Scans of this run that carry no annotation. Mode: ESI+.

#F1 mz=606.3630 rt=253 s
  382.961   999
  249.153   907
  444.104   892
  451.075   892
  208.108   861
  381.068   830
  321.171   799
  589.164   769
  245.046   676
  395.083   661
  501.178   661
  182.121   569
  561.182   569
  266.132   553
  348.124   553
  284.999   538
  394.154   507
  438.135   507
  485.174   507
  405.199   492
  489.243   476
  276.105   461

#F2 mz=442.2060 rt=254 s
  360.155   999
  424.247   527
  251.066   520
  212.172   434
  360.168   404
  207.072   392
  278.148   356
  132.101   349
  333.146   349
  213.203   342
  343.115   328
  397.163   320
  255.119   306
  230.128   292
  345.004   292
  123.087   285
  197.120   278
  361.155   278
  100.079   271
  154.122   271
  167.082   271
  209.130   271

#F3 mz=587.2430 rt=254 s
  541.261   999
  542.248   196
  184.082   151
  587.249   123
  428.063   93
  80.050   69
  333.098   65
  475.154   62
  471.733   60
  538.655   60
  157.134   56
  487.239   54
  308.159   52
  338.150   52
  351.122   52
  353.155   52
  404.720   52
  523.123   52
  257.091   47
  364.841   47
  369.187   47
  481.296   47

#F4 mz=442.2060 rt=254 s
  343.135   999
  403.669   846
  425.230   621
  183.025   531
  424.301   441
  112.113   414
  133.094   414
  425.247   410
  290.218   405
  174.159   396
  424.198   396
  279.182   387
  425.075   360
  179.079   351
  220.077   342
  339.130   315
  402.240   297
  237.206   279
  300.122   279
  95.053   270
  334.176   270
  229.168   261

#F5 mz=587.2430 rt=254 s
  541.252   999
  542.253   455
  541.237   407
  370.734   246
  267.041   152
  451.190   115
  541.275   110
  491.703   102
  86.096   96
  320.152   96
  505.196   91
  508.566   88
  436.735   83
  532.168   83
  571.263   75
  81.067   72
  167.066   72
  173.080   72
  309.177   72
  443.177   72
  164.032   70
  525.320   70

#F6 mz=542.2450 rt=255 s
  370.141   999
  205.126   835
  255.127   725
  87.048   712
  303.153   671
  253.125   616
  465.980   547
  499.240   547
  218.159   520
  288.094   506
  285.083   493
  277.069   466
  249.160   452
  373.274   452
  506.305   452
  265.111   411
  526.209   411
  72.049   397
  149.015   370
  525.213   370
  538.322   370
  201.096   356

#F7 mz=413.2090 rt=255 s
  127.082   999
  127.071   534
  114.093   347
  196.140   313
  133.087   294
  103.041   275
  251.076   275
  111.052   269
  313.137   257
  207.076   244
  327.140   244
  395.184   244
  207.149   238
  182.055   232
  395.160   232
  396.199   232
  375.195   213
  287.159   207
  351.178   207
  410.036   207
  354.188   194
  109.066   188

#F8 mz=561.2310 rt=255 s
  526.341   999
  561.236   966
  413.245   869
  508.323   738
  462.052   673
  373.094   663
  122.065   619
  441.918   619
  257.200   597
  180.106   586
  192.182   543
  544.220   496
  198.978   489
  480.255   467
  198.122   445
  543.281   413
  544.325   402
  306.159   391
  256.050   369
  300.173   369
  145.056   358
  157.086   326

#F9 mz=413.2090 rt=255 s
  128.089   999
  213.066   942
  97.056   792
  153.091   712
  242.079   701
  114.093   631
  291.093   631
  396.266   620
  170.160   609
  230.130   574
  116.102   562
  281.126   494
  314.169   459
  396.220   459
  127.078   436
  327.136   436
  141.055   425
  156.144   425
  154.126   413
  133.093   390
  239.087   390
  352.204   390

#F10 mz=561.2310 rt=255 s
  233.976   999
  201.083   801
  147.083   724
  315.098   647
  543.252   647
  310.107   538
  201.132   505
  215.101   472
  343.022   450
  140.146   417
  338.109   406
  396.252   406
  353.225   395
  516.053   395
  387.094   373
  293.137   329
  249.113   318
  299.174   307
  440.153   296
  446.262   285
  516.144   285
  147.117   274

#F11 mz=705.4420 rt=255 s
  705.452   999
  297.148   101
  619.147   61
  563.487   46
  511.099   40
  476.204   34
  688.311   32
  335.113   31
  403.145   30
  437.111   30
  462.996   30
  390.190   28
  643.306   27
  559.243   27
  242.118   26
  687.370   26
  483.052   25
  88.037   23
  418.981   20
  418.066   20
  528.721   20
  688.195   20

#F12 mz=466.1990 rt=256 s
  184.077   999
  104.107   728
  448.229   454
  184.067   234
  197.072   197
  123.071   187
  313.984   187
  86.098   169
  283.210   160
  405.223   160
  448.246   159
  312.189   157
  149.026   153
  448.067   147
  432.172   144
  329.039   141
  448.286   135
  378.187   132
  404.286   132
  198.097   123
  277.145   123
  289.151   123

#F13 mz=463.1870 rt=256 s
  405.192   999
  332.246   835
  406.284   788
  285.057   717
  136.061   611
  383.085   599
  240.093   588
  405.168   564
  417.154   564
  120.081   541
  175.151   541
  419.191   541
  305.155   529
  192.158   517
  195.047   517
  445.307   482
  445.193   470
  152.075   459
  109.068   435
  156.141   435
  299.155   435
  410.401   435

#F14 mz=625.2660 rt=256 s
  625.261   999
  477.224   142
  456.228   122
  207.076   111
  607.291   105
  349.163   102
  397.477   102
  167.036   96
  385.240   96
  407.213   89
  593.276   89
  607.266   85
  311.181   83
  311.200   76
  477.117   74
  566.041   74
  283.068   72
  405.201   72
  419.459   72
  424.197   72
  301.066   68
  232.150   65

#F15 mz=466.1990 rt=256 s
  184.074   999
  104.108   390
  149.025   315
  385.968   227
  334.754   215
  403.805   185
  448.268   179
  207.060   161
  209.178   144
  448.181   136
  448.205   128
  407.248   126
  213.016   124
  425.173   118
  322.258   104
  344.246   104
  86.097   94
  301.067   90
  243.180   88
  278.994   86
  449.265   84
  104.115   80

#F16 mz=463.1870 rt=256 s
  463.181   999
  405.172   136
  275.122   89
  445.275   66
  236.138   60
  270.958   47
  405.161   46
  240.093   43
  166.092   43
  250.113   39
  446.249   39
  215.062   36
  330.097   36
  406.283   36
  238.032   35
  445.241   35
  404.175   35
  349.132   34
  343.171   33
  387.175   33
  388.265   32
  116.068   30

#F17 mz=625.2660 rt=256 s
  579.096   999
  270.145   621
  254.962   619
  546.215   608
  342.226   580
  348.225   553
  297.041   513
  535.198   500
  173.097   486
  415.061   486
  419.172   459
  477.170   459
  126.131   445
  398.957   445
  255.132   419
  384.045   419
  288.083   378
  323.110   378
  513.283   378
  591.108   378
  550.230   364
  606.256   364

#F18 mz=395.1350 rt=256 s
  204.976   999
  327.051   975
  249.168   913
  236.130   876
  149.025   784
  353.075   691
  176.073   666
  279.131   654
  207.061   617
  350.169   592
  378.185   580
  337.124   567
  247.015   555
  355.115   543
  337.073   531
  137.100   518
  195.975   518
  269.065   518
  278.145   518
  395.137   518
  338.037   506
  349.170   506

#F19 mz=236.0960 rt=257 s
  190.086   999
  205.118   438
  208.102   299
  176.081   279
  124.075   250
  137.091   249
  191.093   242
  186.092   237
  172.080   223
  208.092   204
  137.080   202
  136.079   201
  218.126   196
  201.117   193
  172.073   172
  177.084   168
  158.096   165
  173.085   165
  190.125   161
  131.090   146
  163.065   129
  209.108   128

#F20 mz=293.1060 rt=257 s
  211.000   999
  167.010   550
  139.012   267
  107.086   252
  139.026   214
  119.085   205
  275.217   178
  91.056   157
  276.159   154
  193.953   151
  168.015   148
  276.197   148
  117.077   145
  149.019   128
  162.098   128
  105.070   125
  177.110   125
  175.108   122
  114.089   116
  118.034   116
  194.120   113
  257.185   110

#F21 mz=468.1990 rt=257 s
  149.024   999
  429.052   566
  207.066   546
  204.982   506
  353.002   400
  385.974   254
  226.141   246
  226.152   221
  167.038   208
  450.203   184
  386.962   160
  450.223   158
  206.024   142
  235.042   141
  429.071   138
  204.991   128
  167.027   127
  451.220   110
  371.010   107
  468.205   106
  430.059   105
  353.994   104

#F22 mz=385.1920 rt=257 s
  207.837   999
  244.094   657
  255.131   592
  157.053   583
  367.142   555
  149.024   546
  169.103   518
  367.169   509
  173.074   463
  271.090   463
  345.005   435
  368.212   426
  241.091   389
  303.181   389
  241.171   379
  269.040   379
  279.194   379
  368.234   370
  108.089   361
  172.096   361
  354.126   351
  132.099   342

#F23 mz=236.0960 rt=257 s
  191.097   999
  136.077   734
  137.082   580
  208.092   518
  190.083   485
  124.082   439
  91.060   381
  190.093   367
  190.123   314
  178.128   307
  176.086   285
  176.076   281
  205.119   273
  120.082   254
  149.104   251
  191.088   234
  95.094   229
  172.082   226
  159.053   221
  105.068   216
  137.057   216
  208.102   213

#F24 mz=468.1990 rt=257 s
  149.023   999
  429.050   742
  207.067   623
  352.999   394
  204.981   301
  411.044   286
  385.972   238
  450.210   226
  167.035   151
  226.147   147
  430.050   111
  450.232   88
  208.067   86
  227.149   84
  235.046   83
  97.027   69
  121.029   67
  450.261   65
  430.070   59
  319.067   55
  167.997   54
  386.985   53

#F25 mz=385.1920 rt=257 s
  204.979   999
  327.073   914
  120.097   746
  252.129   732
  170.150   661
  186.134   647
  163.080   633
  160.983   619
  143.113   605
  285.096   605
  159.124   605
  149.092   591
  156.143   591
  195.065   577
  254.210   563
  153.132   549
  249.099   535
  287.003   535
  338.134   535
  125.094   527
  323.187   521
  120.082   507

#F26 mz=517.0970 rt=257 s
  413.075   999
  337.018   434
  414.075   282
  338.019   124
  247.042   88
  189.009   58
  338.031   54
  355.031   52
  216.999   51
  475.135   43
  430.049   43
  151.053   43

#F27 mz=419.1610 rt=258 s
  419.158   999
  378.151   566
  219.085   505
  149.021   449
  338.240   449
  146.125   428
  332.223   428
  222.154   393
  210.147   379
  201.074   358
  233.958   358
  194.081   344
  401.143   338
  192.164   337
  154.976   329
  361.189   329
  384.251   329
  272.138   315
  338.112   308
  141.075   294
  258.086   287
  263.030   273

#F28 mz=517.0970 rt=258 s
  413.070   999
  337.021   797
  338.023   240
  247.050   225
  414.067   195
  293.054   166
  414.081   149
  293.042   111
  355.030   94
  353.998   80
  204.984   56
  149.028   50
  216.123   44

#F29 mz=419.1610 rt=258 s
  149.022   999
  303.094   789
  379.182   680
  204.982   563
  201.131   535
  305.139   525
  291.136   516
  379.141   516
  160.993   499
  333.191   499
  359.153   491
  383.163   480
  275.143   471
  402.191   471
  258.993   435
  289.126   435
  119.082   426
  248.174   426
  374.371   417
  151.125   399
  403.169   399
  180.146   381

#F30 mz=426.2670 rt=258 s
  213.160   999
  214.144   222
  214.159   78
  196.129   44
  196.138   44

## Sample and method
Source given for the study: cover crops
Preparation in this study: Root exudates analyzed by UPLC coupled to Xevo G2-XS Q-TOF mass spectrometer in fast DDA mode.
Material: root exudate
Data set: CoverCrop RootExudates LCMS/MS DDA
Repository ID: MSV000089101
